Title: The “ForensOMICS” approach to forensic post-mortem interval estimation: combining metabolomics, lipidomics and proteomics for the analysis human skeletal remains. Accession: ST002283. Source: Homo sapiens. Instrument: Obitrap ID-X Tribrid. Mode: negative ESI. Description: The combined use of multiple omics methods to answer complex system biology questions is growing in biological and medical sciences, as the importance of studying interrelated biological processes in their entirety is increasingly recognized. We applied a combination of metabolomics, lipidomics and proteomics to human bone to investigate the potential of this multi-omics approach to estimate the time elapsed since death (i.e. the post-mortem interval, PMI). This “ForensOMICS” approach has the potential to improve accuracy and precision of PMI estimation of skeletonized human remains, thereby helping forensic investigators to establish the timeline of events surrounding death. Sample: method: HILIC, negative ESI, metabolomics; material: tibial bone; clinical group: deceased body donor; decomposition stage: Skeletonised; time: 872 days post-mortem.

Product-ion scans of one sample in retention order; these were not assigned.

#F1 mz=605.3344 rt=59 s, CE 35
100.933 = 100
158.975 = 95
115.920 = 73
112.985 = 39
248.899 = 31
459.446 = 29
133.167 = 27
162.965 = 25
415.708 = 23
77.994 = 23
190.916 = 22

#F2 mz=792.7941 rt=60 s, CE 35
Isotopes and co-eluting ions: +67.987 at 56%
248.899 = 100
423.989 = 92
300.086 = 85
238.221 = 84
237.917 = 82
209.207 = 79
205.911 = 78
148.934 = 67
120.851 = 66
89.104 = 50
93.992 = 42

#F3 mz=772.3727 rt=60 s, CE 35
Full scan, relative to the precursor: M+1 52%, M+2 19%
158.975 = 100
594.383 = 98
115.920 = 88
100.933 = 83
231.002 = 71
603.971 = 67
120.073 = 50
99.996 = 39

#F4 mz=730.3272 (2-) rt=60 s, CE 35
173.411 = 100
173.401 = 75
684.433 = 53
158.975 = 34
552.333 = 32
594.381 = 27
243.263 = 20
303.979 = 19
624.212 = 19
462.620 = 19
137.641 = 17
254.401 = 16
293.406 = 16
157.448 = 15
129.052 = 14
126.409 = 13
131.200 = 13
129.484 = 13
128.114 = 12

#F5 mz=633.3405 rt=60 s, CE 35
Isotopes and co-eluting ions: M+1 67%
173.405 = 100
177.086 = 9
81.553 = 8
173.716 = 8
175.659 = 8
328.433 = 8
139.291 = 8
80.711 = 8
136.817 = 7
232.651 = 7
111.414 = 7
178.186 = 7

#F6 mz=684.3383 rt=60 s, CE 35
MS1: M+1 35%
112.985 = 100
506.319 = 57
571.139 = 44
385.403 = 40
96.008 = 33
124.139 = 30

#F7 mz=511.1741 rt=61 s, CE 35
102.956 = 100
333.072 = 68
465.171 = 67
238.931 = 63
315.061 = 53
80.993 = 34
238.869 = 34
509.450 = 33
210.861 = 32
465.482 = 31
260.882 = 29
81.039 = 28
99.939 = 28
95.106 = 27

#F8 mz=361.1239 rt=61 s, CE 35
61.988 = 100
196.811 = 6
183.086 = 6
174.941 = 6
329.326 = 6
254.062 = 6
120.034 = 6
164.037 = 5

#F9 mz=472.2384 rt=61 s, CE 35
183.085 = 100
257.224 = 99
236.127 = 90
414.780 = 90
170.901 = 84
102.912 = 84
84.115 = 77
386.432 = 76
79.956 = 73

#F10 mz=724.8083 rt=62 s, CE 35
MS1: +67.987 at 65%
248.901 = 100
316.888 = 63
384.876 = 54
479.243 = 36
316.947 = 33
349.775 = 32
355.852 = 32
194.094 = 31
183.917 = 30

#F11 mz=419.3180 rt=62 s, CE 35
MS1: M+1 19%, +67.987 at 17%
89.024 = 100
148.956 = 77
357.282 = 60
284.931 = 41
192.149 = 36
409.201 = 34
337.390 = 34
65.915 = 33
81.058 = 30
70.022 = 29

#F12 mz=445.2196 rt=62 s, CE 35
112.985 = 100
68.995 = 37
104.953 = 6
139.050 = 4
234.279 = 4
72.096 = 4
228.015 = 4
169.051 = 4

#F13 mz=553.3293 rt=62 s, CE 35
158.975 = 100
100.933 = 56
484.364 = 34
120.917 = 33
115.920 = 32
78.081 = 32
182.140 = 31
175.981 = 31
233.897 = 29
89.066 = 28

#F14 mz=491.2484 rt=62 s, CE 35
100.933 = 100
158.975 = 87
115.920 = 40
445.352 = 13
159.209 = 9
147.142 = 8
141.035 = 8
260.005 = 8
378.106 = 8
170.843 = 8
208.912 = 7
128.157 = 7

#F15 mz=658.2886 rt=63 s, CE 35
480.296 = 100
612.392 = 53
375.237 = 21
462.284 = 12
100.933 = 8
158.975 = 8
222.264 = 6
466.554 = 6
303.807 = 5
308.147 = 5
529.870 = 5

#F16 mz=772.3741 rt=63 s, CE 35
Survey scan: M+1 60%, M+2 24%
158.975 = 100
100.933 = 74
115.920 = 60
407.690 = 59
230.831 = 56
560.877 = 54
438.936 = 52
639.007 = 52
456.725 = 50
453.285 = 50
208.899 = 45
163.202 = 41

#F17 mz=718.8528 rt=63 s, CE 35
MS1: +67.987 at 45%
174.956 = 100
160.952 = 60
345.827 = 60
87.973 = 50
125.060 = 48
444.087 = 45
250.964 = 44
211.961 = 43
577.976 = 42
209.002 = 41
163.989 = 40
206.999 = 38

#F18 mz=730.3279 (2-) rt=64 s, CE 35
173.408 = 100
552.334 = 26
462.284 = 24
684.431 = 22
594.380 = 16
158.974 = 15
940.719 = 11
1268.852 = 9
586.255 = 9
331.632 = 9
178.407 = 8
180.835 = 7
146.166 = 6
134.816 = 6
133.891 = 6
127.838 = 5

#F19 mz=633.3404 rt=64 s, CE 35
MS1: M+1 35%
404.347 = 100
118.919 = 91
409.096 = 91
186.804 = 90
200.061 = 90
164.006 = 89
432.998 = 87
329.718 = 86
163.977 = 85
147.086 = 81
256.276 = 80

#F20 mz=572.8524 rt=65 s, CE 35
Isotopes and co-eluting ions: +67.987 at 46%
164.927 = 100
526.334 = 85
511.724 = 61
353.361 = 57
174.956 = 54
263.862 = 50
318.013 = 50
323.026 = 49
102.967 = 49
129.169 = 48
228.924 = 46

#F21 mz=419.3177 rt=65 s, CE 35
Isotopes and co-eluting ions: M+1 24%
89.024 = 100
357.281 = 58
275.218 = 30
229.064 = 26
359.049 = 26
395.142 = 25

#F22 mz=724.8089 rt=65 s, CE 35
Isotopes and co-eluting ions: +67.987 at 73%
384.875 = 100
316.887 = 83
112.985 = 81
248.901 = 73
452.863 = 67
520.847 = 51
248.961 = 50
165.106 = 43
152.933 = 42

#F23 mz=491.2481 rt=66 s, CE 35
100.933 = 100
158.975 = 78
115.920 = 50
445.352 = 13
331.266 = 12
471.442 = 8
304.827 = 8
86.899 = 8

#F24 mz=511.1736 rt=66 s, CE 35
102.956 = 100
333.072 = 95
465.168 = 74
306.918 = 45
238.930 = 36
282.247 = 31
156.021 = 30
96.882 = 30
315.063 = 30
113.067 = 28
298.094 = 27
108.055 = 27
112.985 = 26
187.072 = 26
178.069 = 25
150.899 = 24
112.923 = 23

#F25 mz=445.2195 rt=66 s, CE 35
112.985 = 100
68.995 = 31
196.999 = 5
104.953 = 5
190.905 = 4
94.869 = 4
352.184 = 4
229.752 = 4
317.299 = 4

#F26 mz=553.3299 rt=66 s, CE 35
158.975 = 100
100.933 = 63
349.061 = 38
276.774 = 36
113.140 = 34
182.970 = 34
351.185 = 33

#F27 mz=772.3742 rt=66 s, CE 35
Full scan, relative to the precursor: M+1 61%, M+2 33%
158.975 = 100
412.743 = 87
100.933 = 86
758.072 = 84
594.383 = 82
162.961 = 74
424.345 = 66
115.920 = 53
85.923 = 34

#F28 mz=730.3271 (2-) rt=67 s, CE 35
173.410 = 100
684.430 = 65
173.401 = 59
158.975 = 30
552.334 = 17
1260.449 = 15
1213.077 = 14
485.712 = 14
389.281 = 13
125.423 = 13
369.119 = 13
450.721 = 12
403.035 = 12
160.808 = 11
132.988 = 11
146.169 = 11
153.970 = 10
143.226 = 10
159.481 = 10
130.839 = 10
134.927 = 10

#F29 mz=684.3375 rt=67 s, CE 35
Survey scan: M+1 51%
112.985 = 100
175.942 = 40
326.902 = 39
492.091 = 39
307.194 = 38
267.747 = 37
489.044 = 35
380.040 = 35
318.391 = 35
101.904 = 34
107.135 = 33
230.229 = 32

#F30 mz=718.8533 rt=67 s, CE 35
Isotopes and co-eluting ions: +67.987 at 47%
174.956 = 100
319.815 = 52
242.943 = 48
310.932 = 44
269.282 = 43
400.185 = 43
464.839 = 42
318.135 = 41
407.198 = 40
258.167 = 38
98.971 = 38
143.908 = 37

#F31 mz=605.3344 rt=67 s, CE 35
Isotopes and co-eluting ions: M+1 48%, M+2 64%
158.975 = 100
100.933 = 91
115.920 = 66
171.220 = 23
80.956 = 22
305.974 = 20
123.952 = 19

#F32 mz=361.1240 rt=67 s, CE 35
61.988 = 100
82.911 = 6
162.090 = 6
81.011 = 5

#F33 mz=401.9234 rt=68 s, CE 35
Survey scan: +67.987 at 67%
173.404 = 100
147.313 = 63
129.975 = 55
147.304 = 29
147.295 = 26
147.323 = 25
147.331 = 25
173.413 = 23
147.341 = 18
205.486 = 17
75.352 = 17
315.651 = 16
228.553 = 16
72.395 = 15
147.286 = 15
96.277 = 14
224.231 = 14
67.023 = 14

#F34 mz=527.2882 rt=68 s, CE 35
254.916 = 100
186.928 = 86
322.903 = 81
391.233 = 58
390.891 = 37
322.843 = 31
276.907 = 26
481.281 = 23
174.955 = 22
322.690 = 19
91.071 = 18
89.019 = 17
115.848 = 17
123.036 = 16

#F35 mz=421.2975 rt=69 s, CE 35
89.024 = 100
357.283 = 68
148.956 = 49
216.944 = 46
217.078 = 29
190.112 = 28
231.964 = 26
68.918 = 26
66.081 = 24

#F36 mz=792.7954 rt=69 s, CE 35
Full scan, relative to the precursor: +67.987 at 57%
248.898 = 100
457.469 = 86
316.885 = 86
384.874 = 79
408.396 = 77
266.126 = 69
266.194 = 67
293.067 = 64
522.199 = 63
157.017 = 60
292.351 = 57
112.985 = 45
107.865 = 43
114.954 = 40
104.021 = 38

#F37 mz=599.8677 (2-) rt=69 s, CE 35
173.403 = 100
147.308 = 66
147.317 = 63
173.412 = 50
147.299 = 25
360.631 = 25
373.237 = 24
147.263 = 23
435.508 = 23
648.407 = 22
160.264 = 20
522.123 = 20
150.943 = 20
147.336 = 20
432.282 = 20
574.014 = 19
371.418 = 19
130.576 = 18
147.289 = 18
172.025 = 17
147.326 = 17
147.344 = 17

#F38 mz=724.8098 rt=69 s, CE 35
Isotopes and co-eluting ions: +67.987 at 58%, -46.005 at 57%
384.876 = 100
248.900 = 91
316.887 = 60
430.168 = 59
405.165 = 58
248.960 = 57
317.874 = 51
710.903 = 49
143.854 = 48
112.986 = 48
198.078 = 43

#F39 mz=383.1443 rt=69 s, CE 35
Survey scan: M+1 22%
178.897 = 100
84.009 = 99
309.067 = 75
250.219 = 68
310.796 = 68
229.239 = 68
315.165 = 68
374.143 = 65

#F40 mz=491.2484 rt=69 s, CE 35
100.933 = 100
158.975 = 80
115.920 = 64
331.265 = 16
445.354 = 12
374.142 = 10
401.432 = 9
298.833 = 9
166.047 = 8

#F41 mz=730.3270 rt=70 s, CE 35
158.975 = 100
684.435 = 84
462.286 = 64
552.336 = 62
594.388 = 58
115.921 = 54
420.463 = 44
429.273 = 42
105.110 = 38
87.110 = 38
177.954 = 38

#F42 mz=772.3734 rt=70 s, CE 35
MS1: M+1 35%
100.933 = 100
158.975 = 93
115.920 = 70
462.285 = 69
645.107 = 64
594.378 = 64
342.008 = 59
456.179 = 57
139.848 = 49
474.436 = 49
231.035 = 46
147.905 = 44
99.035 = 33
108.882 = 32
130.861 = 31
98.019 = 25

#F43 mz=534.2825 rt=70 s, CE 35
467.025 = 100
172.975 = 96
384.762 = 95
195.845 = 91
327.406 = 91
349.653 = 88
154.161 = 87
463.086 = 86
223.076 = 86
184.128 = 83
315.261 = 82

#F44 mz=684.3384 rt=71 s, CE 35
112.985 = 100
121.926 = 42
380.662 = 41
392.143 = 41
194.007 = 39
190.030 = 39
205.171 = 38

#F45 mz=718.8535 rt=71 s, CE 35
174.956 = 100
310.870 = 66
214.937 = 48
326.201 = 47
442.138 = 47
598.667 = 45

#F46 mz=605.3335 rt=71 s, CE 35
100.933 = 100
158.975 = 94
115.920 = 32
312.905 = 27
498.310 = 24
498.351 = 23
397.867 = 22
112.985 = 21
117.064 = 20

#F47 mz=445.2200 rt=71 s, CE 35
112.985 = 100
68.995 = 29
380.973 = 7
308.914 = 6
71.023 = 5
268.759 = 5
302.052 = 5
231.162 = 5
246.254 = 5

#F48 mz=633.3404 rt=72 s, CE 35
343.279 = 100
414.730 = 88
327.117 = 80
182.003 = 79
158.869 = 76
154.869 = 73
276.991 = 68

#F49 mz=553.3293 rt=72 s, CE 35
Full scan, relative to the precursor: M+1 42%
100.933 = 100
158.975 = 87
257.708 = 41
270.701 = 41
421.903 = 36
263.775 = 34
198.971 = 33
331.137 = 33
98.039 = 33
259.151 = 30
87.111 = 29

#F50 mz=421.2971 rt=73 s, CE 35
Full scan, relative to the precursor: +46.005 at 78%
89.024 = 100
148.956 = 63
202.230 = 27
284.931 = 27
153.960 = 26
314.978 = 24
232.785 = 24
249.815 = 23
116.899 = 22

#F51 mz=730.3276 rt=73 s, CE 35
100.934 = 100
115.921 = 72
552.339 = 72
684.437 = 57
462.286 = 56
158.976 = 49
319.933 = 42
308.127 = 42
389.374 = 42
594.385 = 41
281.738 = 40
179.027 = 39
246.264 = 38
381.816 = 38
642.895 = 37
298.889 = 36
215.947 = 34
216.273 = 32

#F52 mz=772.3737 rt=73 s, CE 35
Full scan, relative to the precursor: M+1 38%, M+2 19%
158.974 = 100
100.933 = 87
726.477 = 64
115.920 = 61
471.248 = 52
418.098 = 45
131.863 = 36
144.839 = 36
126.939 = 30
110.130 = 27
107.920 = 27
99.101 = 25

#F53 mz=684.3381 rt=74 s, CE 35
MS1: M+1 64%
506.321 = 100
112.985 = 86
102.956 = 65
575.048 = 58
198.251 = 57

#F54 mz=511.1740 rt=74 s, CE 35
465.169 = 100
333.071 = 78
102.956 = 61
238.930 = 43
315.061 = 34
306.918 = 29
260.882 = 26
170.943 = 24
443.036 = 22
299.826 = 21
248.294 = 21
264.264 = 21
112.985 = 21

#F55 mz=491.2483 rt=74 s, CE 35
100.933 = 100
158.975 = 75
115.920 = 41
331.267 = 12
445.351 = 8
337.877 = 7
156.830 = 7
171.918 = 7

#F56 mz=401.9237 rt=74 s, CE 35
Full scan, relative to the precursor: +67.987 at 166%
129.975 = 100
334.030 = 24
196.930 = 23
79.916 = 23
138.941 = 23
341.061 = 22
64.096 = 20
114.151 = 20
203.180 = 19
164.200 = 18

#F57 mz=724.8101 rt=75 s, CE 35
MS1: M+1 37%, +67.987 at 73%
452.862 = 100
248.900 = 81
316.887 = 78
576.398 = 73
596.656 = 69
112.986 = 65
116.887 = 61
192.039 = 60
484.346 = 60
498.064 = 60
384.874 = 57
504.468 = 57
181.093 = 54
167.046 = 50
88.958 = 50

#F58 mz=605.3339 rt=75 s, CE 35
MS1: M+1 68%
158.975 = 100
100.933 = 70
115.920 = 37
112.985 = 30
584.690 = 20
322.108 = 19
196.226 = 19
457.461 = 19
92.989 = 17
120.081 = 17
300.117 = 16
258.873 = 16
275.996 = 16

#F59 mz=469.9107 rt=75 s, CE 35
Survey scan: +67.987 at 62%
129.975 = 100
350.223 = 53
168.901 = 41
301.253 = 41
108.000 = 40
81.053 = 39

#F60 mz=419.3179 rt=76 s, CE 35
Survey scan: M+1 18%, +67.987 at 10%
89.024 = 100
148.956 = 29
274.071 = 27
247.263 = 25
268.925 = 24
364.395 = 24
253.209 = 23
377.811 = 22
226.198 = 22
361.112 = 22
205.774 = 21

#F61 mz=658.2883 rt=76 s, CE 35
480.296 = 100
612.392 = 51
375.238 = 19
100.933 = 10
462.286 = 7
165.214 = 6
158.974 = 6
417.954 = 6
545.894 = 5
143.970 = 5

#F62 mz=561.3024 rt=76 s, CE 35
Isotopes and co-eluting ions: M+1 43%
112.985 = 100
449.896 = 99
157.955 = 94
310.704 = 87

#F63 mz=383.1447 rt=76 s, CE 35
246.885 = 100
193.936 = 98
218.886 = 95
254.142 = 82
69.934 = 80
113.949 = 80
83.110 = 74
